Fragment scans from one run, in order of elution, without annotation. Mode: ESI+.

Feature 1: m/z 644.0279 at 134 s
| Ion m/z | rel_int % |
| ---: | ---: |
| 149.063 | 76 |
| 216.022 | 35 |
| 254.048 | 38 |
| 266.940 | 27 |
| 315.122 | 27 |
| 333.174 | 31 |
| 335.103 | 28 |
| 362.221 | 28 |
| 371.083 | 28 |
| 375.961 | 27 |
| 390.031 | 24 |
| 391.980 | 27 |
| 407.072 | 37 |
| 476.789 | 28 |
| 490.141 | 27 |
| 492.713 | 27 |
| 500.985 | 29 |
| 602.028 | 67 |
| 637.959 | 31 |
| 640.945 | 39 |
| 641.012 | 100 |
| 641.508 | 33 |

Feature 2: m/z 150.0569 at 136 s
| Ion m/z | rel_int % |
| ---: | ---: |
| 91.055 | 7 |
| 105.033 | 100 |
| 106.033 | 20 |
| 122.015 | 5 |
| 125.968 | 8 |
| 128.016 | 9 |
| 131.983 | 5 |
| 136.995 | 7 |

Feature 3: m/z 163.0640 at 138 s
| Ion m/z | rel_int % |
| ---: | ---: |
| 95.047 | 40 |
| 101.013 | 43 |
| 104.991 | 20 |
| 105.033 | 100 |
| 124.075 | 19 |
| 139.984 | 23 |
| 140.013 | 39 |
| 143.993 | 34 |

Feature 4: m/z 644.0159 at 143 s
| Ion m/z | rel_int % |
| ---: | ---: |
| 149.059 | 14 |
| 247.924 | 7 |
| 253.064 | 4 |
| 281.032 | 5 |
| 282.113 | 7 |
| 287.956 | 6 |
| 315.087 | 7 |
| 330.084 | 6 |
| 334.097 | 6 |
| 337.114 | 6 |
| 408.070 | 6 |
| 423.474 | 5 |
| 473.010 | 5 |
| 491.177 | 4 |
| 602.030 | 8 |
| 619.625 | 5 |
| 622.028 | 7 |
| 638.005 | 6 |
| 641.001 | 19 |
| 641.450 | 5 |
| 641.874 | 5 |
| 644.011 | 100 |

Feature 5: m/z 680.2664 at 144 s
| Ion m/z | rel_int % |
| ---: | ---: |
| 337.103 | 50 |
| 360.827 | 2 |
| 365.080 | 4 |
| 365.135 | 100 |
| 366.138 | 28 |

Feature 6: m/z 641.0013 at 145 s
| Ion m/z | rel_int % |
| ---: | ---: |
| 149.063 | 34 |
| 234.015 | 33 |
| 251.076 | 45 |
| 270.004 | 42 |
| 294.002 | 38 |
| 303.950 | 32 |
| 309.377 | 34 |
| 318.990 | 34 |
| 324.143 | 32 |
| 334.100 | 51 |
| 366.145 | 38 |
| 403.093 | 46 |
| 407.051 | 33 |
| 416.868 | 34 |
| 432.965 | 36 |
| 455.168 | 38 |
| 483.527 | 34 |
| 524.006 | 51 |
| 531.850 | 33 |
| 544.596 | 39 |
| 556.580 | 42 |
| 602.027 | 100 |

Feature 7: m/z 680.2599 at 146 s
| Ion m/z | rel_int % |
| ---: | ---: |
| 337.056 | 5 |
| 337.103 | 49 |
| 337.173 | 3 |
| 338.111 | 13 |
| 354.063 | 2 |
| 365.136 | 100 |
| 366.101 | 4 |
| 366.142 | 13 |
| 367.141 | 7 |
| 399.074 | 2 |
| 419.349 | 2 |
| 545.441 | 2 |
| 622.005 | 3 |
| 622.041 | 3 |
| 635.502 | 3 |

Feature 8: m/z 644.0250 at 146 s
| Ion m/z | rel_int % |
| ---: | ---: |
| 149.061 | 100 |
| 196.967 | 20 |
| 216.030 | 19 |
| 225.926 | 15 |
| 246.898 | 16 |
| 254.923 | 15 |
| 310.008 | 15 |
| 337.098 | 25 |
| 362.437 | 16 |
| 393.077 | 17 |
| 399.069 | 17 |
| 400.218 | 15 |
| 477.983 | 15 |
| 537.973 | 15 |
| 556.938 | 21 |
| 562.003 | 28 |
| 576.548 | 21 |
| 601.964 | 23 |
| 602.025 | 65 |
| 621.793 | 15 |
| 637.990 | 20 |
| 641.010 | 48 |

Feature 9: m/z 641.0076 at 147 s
| Ion m/z | rel_int % |
| ---: | ---: |
| 225.061 | 29 |
| 277.124 | 36 |
| 285.034 | 30 |
| 285.067 | 40 |
| 285.934 | 45 |
| 328.123 | 31 |
| 329.169 | 37 |
| 332.870 | 41 |
| 364.869 | 49 |
| 365.921 | 49 |
| 371.089 | 30 |
| 405.486 | 34 |
| 410.815 | 29 |
| 414.953 | 51 |
| 418.975 | 34 |
| 455.995 | 30 |
| 456.796 | 39 |
| 593.660 | 43 |
| 602.014 | 64 |
| 603.051 | 36 |
| 638.980 | 31 |
| 641.005 | 100 |

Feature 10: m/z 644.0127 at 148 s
| Ion m/z | rel_int % |
| ---: | ---: |
| 75.045 | 4 |
| 149.058 | 10 |
| 197.009 | 4 |
| 250.133 | 4 |
| 263.942 | 4 |
| 282.086 | 5 |
| 287.974 | 7 |
| 290.190 | 5 |
| 311.953 | 4 |
| 315.123 | 11 |
| 332.164 | 4 |
| 334.098 | 5 |
| 336.104 | 4 |
| 337.105 | 6 |
| 371.159 | 4 |
| 538.020 | 4 |
| 583.456 | 5 |
| 601.691 | 4 |
| 602.031 | 7 |
| 606.945 | 4 |
| 641.010 | 22 |
| 644.006 | 100 |

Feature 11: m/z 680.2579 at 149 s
| Ion m/z | rel_int % |
| ---: | ---: |
| 337.105 | 45 |
| 338.066 | 2 |
| 338.108 | 21 |
| 339.113 | 2 |
| 364.834 | 2 |
| 365.075 | 3 |
| 365.135 | 100 |
| 366.138 | 18 |

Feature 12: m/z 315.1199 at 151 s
| Ion m/z | rel_int % |
| ---: | ---: |
| 105.033 | 10 |
| 149.060 | 100 |
| 150.063 | 12 |

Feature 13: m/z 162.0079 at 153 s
| Ion m/z | rel_int % |
| ---: | ---: |
| 77.038 | 18 |
| 84.960 | 18 |
| 97.990 | 15 |
| 98.060 | 18 |
| 98.991 | 15 |
| 101.093 | 16 |
| 105.032 | 100 |
| 106.035 | 34 |
| 121.972 | 18 |
| 127.025 | 15 |
| 131.025 | 21 |
| 141.048 | 27 |
| 149.027 | 28 |
| 160.053 | 22 |
| 162.010 | 17 |

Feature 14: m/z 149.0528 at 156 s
| Ion m/z | rel_int % |
| ---: | ---: |
| 105.033 | 100 |
| 116.964 | 4 |
| 118.037 | 5 |
| 121.025 | 3 |
| 125.961 | 4 |
| 128.080 | 4 |
| 140.950 | 4 |

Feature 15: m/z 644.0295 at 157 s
| Ion m/z | rel_int % |
| ---: | ---: |
| 149.061 | 46 |
| 215.023 | 16 |
| 279.110 | 17 |
| 282.088 | 35 |
| 332.157 | 24 |
| 334.097 | 29 |
| 337.100 | 35 |
| 365.137 | 34 |
| 416.860 | 21 |
| 429.246 | 15 |
| 461.004 | 18 |
| 488.048 | 15 |
| 547.960 | 17 |
| 551.201 | 16 |
| 556.920 | 15 |
| 562.500 | 17 |
| 573.955 | 16 |
| 590.616 | 20 |
| 603.011 | 20 |
| 640.999 | 100 |
| 641.442 | 17 |
| 642.005 | 16 |

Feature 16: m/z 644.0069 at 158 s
| Ion m/z | rel_int % |
| ---: | ---: |
| 125.995 | 6 |
| 149.060 | 46 |
| 204.975 | 6 |
| 245.104 | 8 |
| 256.981 | 8 |
| 266.930 | 7 |
| 277.011 | 8 |
| 310.860 | 7 |
| 334.094 | 12 |
| 337.110 | 9 |
| 377.038 | 8 |
| 470.135 | 10 |
| 505.897 | 8 |
| 521.984 | 10 |
| 544.174 | 6 |
| 544.823 | 10 |
| 586.475 | 7 |
| 595.973 | 7 |
| 602.020 | 15 |
| 621.479 | 6 |
| 641.004 | 41 |
| 644.009 | 100 |

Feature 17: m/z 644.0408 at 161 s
| Ion m/z | rel_int % |
| ---: | ---: |
| 149.057 | 100 |
| 203.037 | 29 |
| 221.014 | 20 |
| 234.087 | 22 |
| 259.084 | 23 |
| 280.943 | 24 |
| 331.219 | 24 |
| 334.093 | 35 |
| 337.109 | 24 |
| 372.101 | 24 |
| 407.058 | 29 |
| 442.652 | 25 |
| 453.992 | 25 |
| 517.998 | 29 |
| 580.855 | 22 |
| 582.025 | 22 |
| 595.060 | 22 |
| 601.952 | 21 |
| 602.021 | 50 |
| 621.949 | 23 |
| 622.037 | 31 |
| 641.002 | 98 |

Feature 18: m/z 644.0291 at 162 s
| Ion m/z | rel_int % |
| ---: | ---: |
| 144.984 | 17 |
| 149.060 | 24 |
| 150.063 | 26 |
| 181.027 | 15 |
| 251.014 | 14 |
| 253.075 | 14 |
| 258.051 | 19 |
| 286.090 | 21 |
| 315.120 | 20 |
| 319.047 | 14 |
| 332.773 | 16 |
| 337.106 | 25 |
| 414.905 | 16 |
| 460.143 | 14 |
| 500.002 | 15 |
| 502.410 | 17 |
| 596.288 | 14 |
| 602.019 | 26 |
| 618.008 | 22 |
| 641.011 | 100 |
| 641.484 | 24 |
| 641.988 | 16 |

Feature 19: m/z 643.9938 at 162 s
| Ion m/z | rel_int % |
| ---: | ---: |
| 149.059 | 100 |
| 183.957 | 16 |
| 252.993 | 19 |
| 289.911 | 28 |
| 316.940 | 19 |
| 317.998 | 18 |
| 331.174 | 18 |
| 332.033 | 21 |
| 334.100 | 44 |
| 345.112 | 19 |
| 370.011 | 19 |
| 400.928 | 19 |
| 436.101 | 26 |
| 444.126 | 21 |
| 495.661 | 19 |
| 544.015 | 20 |
| 581.709 | 17 |
| 594.389 | 25 |
| 602.011 | 37 |
| 622.039 | 21 |
| 641.000 | 60 |
| 641.519 | 18 |

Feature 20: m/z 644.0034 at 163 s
| Ion m/z | rel_int % |
| ---: | ---: |
| 125.990 | 5 |
| 133.063 | 5 |
| 149.060 | 15 |
| 199.065 | 5 |
| 231.921 | 6 |
| 238.082 | 5 |
| 240.096 | 7 |
| 282.081 | 6 |
| 315.125 | 9 |
| 328.074 | 6 |
| 334.093 | 16 |
| 435.968 | 5 |
| 443.105 | 6 |
| 491.536 | 6 |
| 516.095 | 5 |
| 518.009 | 7 |
| 535.111 | 5 |
| 602.015 | 20 |
| 602.274 | 5 |
| 641.007 | 25 |
| 641.509 | 6 |
| 644.011 | 100 |

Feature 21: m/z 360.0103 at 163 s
| Ion m/z | rel_int % |
| ---: | ---: |
| 105.033 | 12 |
| 118.086 | 4 |
| 120.980 | 6 |
| 149.059 | 4 |
| 153.094 | 4 |
| 161.025 | 4 |
| 163.073 | 100 |
| 164.081 | 10 |
| 165.055 | 4 |
| 182.997 | 3 |
| 186.019 | 7 |
| 192.887 | 3 |
| 199.178 | 7 |
| 241.945 | 4 |
| 244.962 | 4 |
| 269.934 | 4 |
| 274.903 | 4 |
| 288.013 | 4 |
| 301.115 | 4 |
| 308.001 | 4 |
| 310.845 | 4 |
| 328.925 | 4 |

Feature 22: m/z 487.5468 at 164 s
| Ion m/z | rel_int % |
| ---: | ---: |
| 128.026 | 9 |
| 147.951 | 9 |
| 185.051 | 8 |
| 197.013 | 27 |
| 227.120 | 9 |
| 270.919 | 9 |
| 271.113 | 8 |
| 319.963 | 9 |
| 331.278 | 13 |
| 334.088 | 13 |
| 360.973 | 8 |
| 371.964 | 10 |
| 384.968 | 8 |
| 405.031 | 11 |
| 407.055 | 24 |
| 409.105 | 8 |
| 411.771 | 9 |
| 435.497 | 8 |
| 441.271 | 11 |
| 452.248 | 8 |
| 485.290 | 8 |
| 487.547 | 100 |

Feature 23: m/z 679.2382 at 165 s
| Ion m/z | rel_int % |
| ---: | ---: |
| 262.082 | 2 |
| 281.782 | 2 |
| 337.102 | 56 |
| 338.102 | 15 |
| 339.106 | 4 |
| 365.136 | 100 |
| 366.085 | 2 |
| 366.143 | 17 |
| 367.141 | 4 |
| 370.197 | 2 |
| 404.842 | 2 |
| 528.555 | 2 |
| 616.006 | 2 |
| 622.039 | 3 |

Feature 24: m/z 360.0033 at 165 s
| Ion m/z | rel_int % |
| ---: | ---: |
| 105.033 | 20 |
| 106.039 | 4 |
| 163.074 | 100 |
| 164.077 | 16 |
| 166.079 | 4 |
| 194.053 | 5 |
| 197.037 | 5 |
| 201.147 | 4 |
| 219.040 | 5 |
| 229.118 | 5 |
| 244.204 | 6 |
| 247.095 | 4 |
| 252.959 | 5 |
| 255.052 | 4 |
| 285.954 | 4 |
| 288.917 | 4 |
| 296.134 | 4 |
| 303.092 | 4 |
| 313.186 | 6 |
| 328.964 | 6 |
| 345.964 | 5 |
| 350.995 | 7 |

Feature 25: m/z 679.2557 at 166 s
| Ion m/z | rel_int % |
| ---: | ---: |
| 163.107 | 2 |
| 320.777 | 2 |
| 333.887 | 2 |
| 337.059 | 3 |
| 337.104 | 47 |
| 338.107 | 11 |
| 339.108 | 3 |
| 365.051 | 2 |
| 365.137 | 100 |
| 366.138 | 18 |
| 367.145 | 5 |

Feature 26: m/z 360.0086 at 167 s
| Ion m/z | rel_int % |
| ---: | ---: |
| 105.032 | 35 |
| 154.960 | 5 |
| 156.108 | 5 |
| 163.076 | 100 |
| 164.075 | 10 |
| 182.016 | 5 |
| 243.939 | 6 |
| 245.961 | 8 |
| 288.934 | 8 |
| 313.136 | 8 |
| 315.888 | 5 |
| 329.966 | 7 |
| 338.945 | 6 |
| 344.175 | 9 |

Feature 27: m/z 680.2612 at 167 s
| Ion m/z | rel_int % |
| ---: | ---: |
| 276.090 | 2 |
| 337.104 | 39 |
| 338.106 | 3 |
| 339.111 | 5 |
| 348.995 | 2 |
| 365.136 | 100 |
| 366.094 | 3 |
| 366.140 | 24 |

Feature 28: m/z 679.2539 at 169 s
| Ion m/z | rel_int % |
| ---: | ---: |
| 337.104 | 53 |
| 338.112 | 9 |
| 339.115 | 3 |
| 365.136 | 100 |
| 366.140 | 25 |
| 367.138 | 3 |
| 537.846 | 2 |

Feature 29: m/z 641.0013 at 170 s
| Ion m/z | rel_int % |
| ---: | ---: |
| 126.042 | 20 |
| 146.127 | 15 |
| 185.954 | 17 |
| 225.034 | 18 |
| 237.028 | 18 |
| 323.153 | 27 |
| 334.106 | 16 |
| 337.106 | 34 |
| 371.067 | 29 |
| 407.059 | 17 |
| 414.340 | 20 |
| 423.461 | 16 |
| 423.492 | 21 |
| 454.497 | 18 |
| 465.296 | 17 |
| 499.105 | 23 |
| 561.044 | 19 |
| 562.785 | 22 |
| 589.570 | 25 |
| 602.021 | 35 |
| 622.029 | 17 |
| 640.999 | 100 |

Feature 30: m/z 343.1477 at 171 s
| Ion m/z | rel_int % |
| ---: | ---: |
| 81.053 | 3 |
| 105.033 | 16 |
| 106.036 | 4 |
| 107.039 | 3 |
| 109.103 | 2 |
| 134.989 | 3 |
| 151.077 | 2 |
| 161.089 | 2 |
| 163.033 | 5 |
| 163.076 | 100 |
| 164.081 | 11 |
| 165.121 | 3 |
| 166.064 | 2 |
| 193.192 | 3 |
| 217.013 | 2 |
| 257.123 | 2 |
| 279.958 | 2 |
| 283.106 | 2 |
| 314.131 | 2 |
| 318.119 | 3 |
| 341.187 | 2 |

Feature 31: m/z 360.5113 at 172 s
| Ion m/z | rel_int % |
| ---: | ---: |
| 105.018 | 5 |
| 105.035 | 7 |
| 106.036 | 4 |
| 149.027 | 4 |
| 149.060 | 7 |
| 154.050 | 7 |
| 163.032 | 4 |
| 163.075 | 100 |
| 164.076 | 11 |
| 165.080 | 5 |
| 179.920 | 4 |
| 215.061 | 8 |
| 222.936 | 4 |
| 247.106 | 5 |
| 291.138 | 6 |
| 306.998 | 5 |
| 312.998 | 4 |
| 332.886 | 4 |
| 333.247 | 6 |
| 337.206 | 4 |
| 343.145 | 4 |
| 358.020 | 5 |

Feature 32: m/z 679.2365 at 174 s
| Ion m/z | rel_int % |
| ---: | ---: |
| 243.106 | 4 |
| 337.103 | 47 |
| 338.110 | 11 |
| 365.137 | 100 |
| 366.140 | 20 |

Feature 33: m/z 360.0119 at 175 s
| Ion m/z | rel_int % |
| ---: | ---: |
| 105.033 | 16 |
| 116.072 | 4 |
| 121.029 | 4 |
| 149.060 | 4 |
| 161.119 | 4 |
| 163.075 | 100 |
| 164.078 | 26 |
| 189.971 | 4 |
| 195.028 | 4 |
| 214.181 | 5 |
| 217.064 | 5 |
| 217.974 | 5 |
| 230.004 | 5 |
| 259.033 | 4 |
| 261.820 | 4 |
| 265.938 | 5 |
| 285.053 | 6 |
| 298.959 | 4 |
| 301.065 | 3 |
| 322.944 | 4 |
| 338.090 | 5 |
| 352.211 | 4 |

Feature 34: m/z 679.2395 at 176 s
| Ion m/z | rel_int % |
| ---: | ---: |
| 219.115 | 2 |
| 290.004 | 2 |
| 334.824 | 2 |
| 337.103 | 60 |
| 338.107 | 15 |
| 359.956 | 2 |
| 365.136 | 100 |
| 366.137 | 24 |
| 429.925 | 2 |
| 476.043 | 2 |
| 494.284 | 2 |
| 547.118 | 2 |

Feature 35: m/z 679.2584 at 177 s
| Ion m/z | rel_int % |
| ---: | ---: |
| 224.160 | 2 |
| 231.093 | 2 |
| 249.047 | 2 |
| 337.104 | 52 |
| 338.108 | 12 |
| 339.114 | 2 |
| 365.134 | 100 |
| 366.139 | 28 |
| 367.140 | 4 |
| 385.022 | 2 |
| 622.078 | 2 |
| 644.766 | 3 |

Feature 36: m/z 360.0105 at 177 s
| Ion m/z | rel_int % |
| ---: | ---: |
| 86.060 | 5 |
| 98.098 | 4 |
| 105.034 | 32 |
| 121.097 | 4 |
| 123.041 | 3 |
| 163.018 | 4 |
| 163.076 | 100 |
| 164.078 | 6 |
| 169.018 | 4 |
| 193.003 | 5 |
| 200.003 | 3 |
| 205.037 | 3 |
| 222.993 | 4 |
| 262.143 | 4 |
| 267.033 | 3 |
| 278.924 | 3 |
| 285.055 | 3 |
| 308.745 | 5 |
| 317.893 | 3 |
| 338.107 | 3 |
| 342.129 | 3 |
| 351.199 | 4 |

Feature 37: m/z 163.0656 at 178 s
| Ion m/z | rel_int % |
| ---: | ---: |
| 84.963 | 11 |
| 98.021 | 22 |
| 105.034 | 100 |
| 106.033 | 11 |
| 113.962 | 15 |
| 124.087 | 20 |
| 137.055 | 22 |
| 140.024 | 26 |
| 142.061 | 21 |

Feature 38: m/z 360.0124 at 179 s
| Ion m/z | rel_int % |
| ---: | ---: |
| 105.034 | 13 |
| 106.035 | 3 |
| 121.028 | 3 |
| 146.125 | 4 |
| 150.067 | 4 |
| 161.006 | 4 |
| 163.076 | 100 |
| 164.072 | 12 |
| 169.023 | 5 |
| 181.017 | 3 |
| 185.948 | 6 |
| 187.043 | 5 |
| 210.876 | 4 |
| 212.917 | 3 |
| 247.917 | 3 |
| 259.071 | 5 |
| 261.046 | 4 |
| 306.981 | 3 |
| 309.972 | 5 |
| 317.996 | 4 |
| 349.012 | 3 |
| 358.252 | 4 |

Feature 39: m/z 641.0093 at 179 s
| Ion m/z | rel_int % |
| ---: | ---: |
| 158.053 | 67 |
| 224.054 | 55 |
| 273.996 | 45 |
| 315.124 | 71 |
| 325.206 | 55 |
| 326.178 | 55 |
| 327.143 | 49 |
| 337.116 | 67 |
| 343.020 | 53 |
| 405.095 | 89 |
| 408.055 | 67 |
| 477.085 | 62 |
| 511.929 | 55 |
| 517.992 | 45 |
| 532.355 | 45 |
| 567.108 | 62 |
| 592.334 | 60 |
| 595.590 | 47 |
| 599.347 | 45 |
| 602.012 | 100 |
| 622.027 | 58 |
| 635.973 | 45 |

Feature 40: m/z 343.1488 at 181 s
| Ion m/z | rel_int % |
| ---: | ---: |
| 77.039 | 2 |
| 105.034 | 20 |
| 156.927 | 2 |
| 163.074 | 100 |
| 164.077 | 12 |
| 287.066 | 2 |
| 335.095 | 2 |

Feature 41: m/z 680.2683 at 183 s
| Ion m/z | rel_int % |
| ---: | ---: |
| 216.008 | 2 |
| 234.142 | 2 |
| 337.102 | 52 |
| 338.104 | 6 |
| 339.106 | 2 |
| 365.136 | 100 |
| 366.138 | 24 |
| 367.133 | 3 |
| 622.024 | 4 |

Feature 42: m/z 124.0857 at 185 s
| Ion m/z | rel_int % |
| ---: | ---: |
| 83.059 | 9 |
| 97.027 | 8 |
| 114.966 | 9 |
| 115.959 | 12 |
| 124.086 | 100 |

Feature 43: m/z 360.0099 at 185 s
| Ion m/z | rel_int % |
| ---: | ---: |
| 105.033 | 37 |
| 127.147 | 5 |
| 152.110 | 5 |
| 163.075 | 100 |
| 164.077 | 18 |
| 180.975 | 6 |
| 214.996 | 5 |
| 220.986 | 4 |
| 225.144 | 3 |
| 246.918 | 5 |
| 249.039 | 5 |
| 264.984 | 3 |
| 275.145 | 5 |
| 287.011 | 5 |
| 295.962 | 7 |
| 309.044 | 3 |
| 314.948 | 4 |
| 320.098 | 4 |
| 326.969 | 4 |
| 341.169 | 5 |
| 352.960 | 4 |
| 358.255 | 4 |

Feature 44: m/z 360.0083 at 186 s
| Ion m/z | rel_int % |
| ---: | ---: |
| 105.029 | 22 |
| 117.072 | 6 |
| 143.000 | 9 |
| 146.955 | 6 |
| 151.952 | 7 |
| 162.860 | 9 |
| 163.047 | 7 |
| 163.075 | 100 |
| 167.935 | 6 |
| 191.951 | 6 |
| 193.031 | 7 |
| 194.124 | 6 |
| 199.184 | 7 |
| 201.142 | 6 |
| 207.015 | 9 |
| 229.931 | 6 |
| 263.087 | 7 |
| 266.967 | 6 |
| 285.063 | 7 |
| 295.972 | 6 |
| 309.084 | 7 |
| 346.383 | 6 |

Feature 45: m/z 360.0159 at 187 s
| Ion m/z | rel_int % |
| ---: | ---: |
| 80.951 | 5 |
| 105.019 | 5 |
| 105.039 | 19 |
| 121.099 | 4 |
| 149.059 | 4 |
| 163.044 | 7 |
| 163.075 | 100 |
| 164.081 | 14 |
| 179.059 | 4 |
| 194.988 | 5 |
| 205.036 | 4 |
| 263.077 | 3 |
| 264.087 | 5 |
| 271.928 | 3 |
| 289.100 | 6 |
| 305.008 | 3 |
| 317.162 | 3 |
| 317.219 | 5 |
| 317.993 | 4 |
| 319.987 | 3 |
| 334.023 | 3 |
| 343.161 | 5 |

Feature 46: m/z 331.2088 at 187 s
| Ion m/z | rel_int % |
| ---: | ---: |
| 105.033 | 5 |
| 149.059 | 100 |
| 150.061 | 11 |
| 329.183 | 2 |
| 331.209 | 29 |

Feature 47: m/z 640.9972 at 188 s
| Ion m/z | rel_int % |
| ---: | ---: |
| 201.140 | 25 |
| 210.003 | 23 |
| 213.051 | 25 |
| 243.049 | 22 |
| 256.094 | 28 |
| 286.954 | 26 |
| 327.058 | 25 |
| 328.152 | 23 |
| 337.103 | 38 |
| 340.893 | 22 |
| 350.958 | 30 |
| 413.065 | 24 |
| 426.947 | 22 |
| 455.466 | 24 |
| 455.990 | 27 |
| 461.931 | 30 |
| 534.473 | 44 |
| 561.786 | 22 |
| 562.026 | 27 |
| 602.013 | 43 |
| 638.443 | 23 |
| 641.002 | 100 |

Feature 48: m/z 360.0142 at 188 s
| Ion m/z | rel_int % |
| ---: | ---: |
| 105.034 | 22 |
| 149.060 | 10 |
| 163.075 | 100 |
| 164.081 | 13 |
| 207.080 | 4 |
| 215.026 | 5 |
| 218.064 | 6 |
| 230.943 | 5 |
| 241.113 | 4 |
| 243.931 | 5 |
| 271.931 | 8 |
| 272.789 | 7 |
| 286.945 | 4 |
| 292.946 | 5 |
| 315.196 | 5 |
| 322.090 | 7 |
| 325.176 | 5 |
| 329.124 | 4 |
| 331.951 | 4 |
| 337.007 | 5 |
| 348.011 | 7 |
| 358.249 | 5 |

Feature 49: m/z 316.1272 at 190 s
| Ion m/z | rel_int % |
| ---: | ---: |
| 105.034 | 11 |
| 149.059 | 100 |
| 150.062 | 11 |

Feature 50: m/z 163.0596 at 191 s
| Ion m/z | rel_int % |
| ---: | ---: |
| 75.060 | 73 |
| 105.027 | 100 |
| 122.067 | 43 |
| 127.041 | 37 |
| 140.986 | 53 |
| 145.037 | 43 |

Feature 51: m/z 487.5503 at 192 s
| Ion m/z | rel_int % |
| ---: | ---: |
| 82.944 | 8 |
| 105.030 | 8 |
| 157.081 | 10 |
| 160.993 | 8 |
| 194.985 | 8 |
| 197.008 | 11 |
| 202.965 | 9 |
| 206.071 | 14 |
| 211.974 | 8 |
| 215.023 | 24 |
| 236.934 | 12 |
| 249.029 | 8 |
| 308.868 | 9 |
| 369.154 | 11 |
| 391.083 | 9 |
| 407.050 | 19 |
| 411.691 | 9 |
| 416.278 | 11 |
| 416.510 | 12 |
| 445.117 | 8 |
| 456.996 | 11 |
| 487.547 | 100 |

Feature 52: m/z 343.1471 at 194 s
| Ion m/z | rel_int % |
| ---: | ---: |
| 85.871 | 2 |
| 105.034 | 16 |
| 126.969 | 3 |
| 149.061 | 5 |
| 163.045 | 6 |
| 163.074 | 100 |
| 164.078 | 11 |
| 165.082 | 6 |
| 167.191 | 3 |
| 186.103 | 2 |
| 217.043 | 2 |
| 242.086 | 2 |
| 250.031 | 2 |
| 257.984 | 2 |
| 275.072 | 3 |
| 303.993 | 3 |
| 341.201 | 3 |

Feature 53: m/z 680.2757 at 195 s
| Ion m/z | rel_int % |
| ---: | ---: |
| 250.097 | 3 |
| 305.070 | 2 |
| 337.105 | 54 |
| 338.110 | 15 |
| 364.968 | 3 |
| 365.137 | 100 |
| 366.140 | 25 |
| 367.146 | 3 |
| 507.045 | 2 |
| 513.978 | 2 |
| 554.008 | 2 |

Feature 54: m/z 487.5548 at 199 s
| Ion m/z | rel_int % |
| ---: | ---: |
| 81.044 | 12 |
| 120.093 | 14 |
| 144.096 | 11 |
| 159.015 | 14 |
| 160.994 | 12 |
| 174.009 | 9 |
| 175.034 | 10 |
| 179.001 | 24 |
| 213.096 | 10 |
| 215.022 | 17 |
| 216.105 | 9 |
| 222.928 | 9 |
| 236.941 | 9 |
| 265.033 | 10 |
| 285.066 | 16 |
| 303.088 | 10 |
| 340.937 | 13 |
| 391.083 | 15 |
| 445.024 | 12 |
| 451.060 | 12 |
| 485.549 | 15 |
| 487.550 | 100 |

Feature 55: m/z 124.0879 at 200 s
| Ion m/z | rel_int % |
| ---: | ---: |
| 83.060 | 10 |
| 84.960 | 5 |
| 96.062 | 11 |
| 107.065 | 5 |
| 124.088 | 100 |

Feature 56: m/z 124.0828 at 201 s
| Ion m/z | rel_int % |
| ---: | ---: |
| 84.957 | 90 |
| 99.950 | 97 |
| 107.047 | 87 |
| 113.035 | 100 |
| 120.978 | 61 |

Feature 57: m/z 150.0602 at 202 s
| Ion m/z | rel_int % |
| ---: | ---: |
| 89.964 | 8 |
| 95.051 | 10 |
| 99.000 | 15 |
| 105.033 | 100 |
| 106.050 | 13 |
| 126.971 | 6 |
| 132.000 | 10 |
| 133.007 | 6 |
| 142.042 | 13 |
| 148.105 | 11 |
| 150.062 | 71 |

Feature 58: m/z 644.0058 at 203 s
| Ion m/z | rel_int % |
| ---: | ---: |
| 149.013 | 7 |
| 149.060 | 23 |
| 215.019 | 5 |
| 267.091 | 7 |
| 273.105 | 7 |
| 282.085 | 6 |
| 287.934 | 8 |
| 329.154 | 5 |
| 332.159 | 6 |
| 350.956 | 5 |
| 365.202 | 6 |
| 371.972 | 5 |
| 451.004 | 8 |
| 478.001 | 5 |
| 512.610 | 9 |
| 517.606 | 7 |
| 581.689 | 6 |
| 597.067 | 7 |
| 602.022 | 11 |
| 641.008 | 8 |
| 641.339 | 6 |
| 644.009 | 100 |

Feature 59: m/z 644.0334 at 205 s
| Ion m/z | rel_int % |
| ---: | ---: |
| 149.058 | 100 |
| 159.007 | 35 |
| 179.003 | 55 |
| 275.094 | 31 |
| 280.015 | 27 |
| 282.087 | 27 |
| 315.130 | 60 |
| 337.105 | 42 |
| 344.976 | 30 |
| 355.092 | 27 |
| 374.948 | 30 |
| 401.113 | 27 |
| 417.980 | 31 |
| 443.152 | 30 |
| 467.983 | 36 |
| 477.006 | 27 |
| 517.984 | 35 |
| 602.019 | 78 |
| 605.048 | 31 |
| 622.021 | 34 |
| 641.007 | 75 |
| 642.007 | 48 |

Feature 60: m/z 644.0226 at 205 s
| Ion m/z | rel_int % |
| ---: | ---: |
| 149.060 | 8 |
| 163.004 | 8 |
| 254.922 | 7 |
| 281.116 | 7 |
| 285.074 | 9 |
| 286.955 | 7 |
| 287.099 | 7 |
| 337.105 | 14 |
| 341.012 | 7 |
| 362.864 | 7 |
| 391.095 | 7 |
| 413.086 | 7 |
| 451.347 | 7 |
| 502.232 | 8 |
| 558.017 | 7 |
| 596.087 | 7 |
| 602.021 | 14 |
| 637.964 | 7 |
| 640.954 | 7 |
| 640.997 | 14 |
| 641.361 | 7 |
| 644.013 | 100 |

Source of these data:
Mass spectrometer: impact
Study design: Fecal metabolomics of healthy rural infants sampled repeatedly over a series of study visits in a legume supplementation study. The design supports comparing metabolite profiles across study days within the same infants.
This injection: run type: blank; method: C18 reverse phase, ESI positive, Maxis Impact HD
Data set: Malawi Legume Study
Accession: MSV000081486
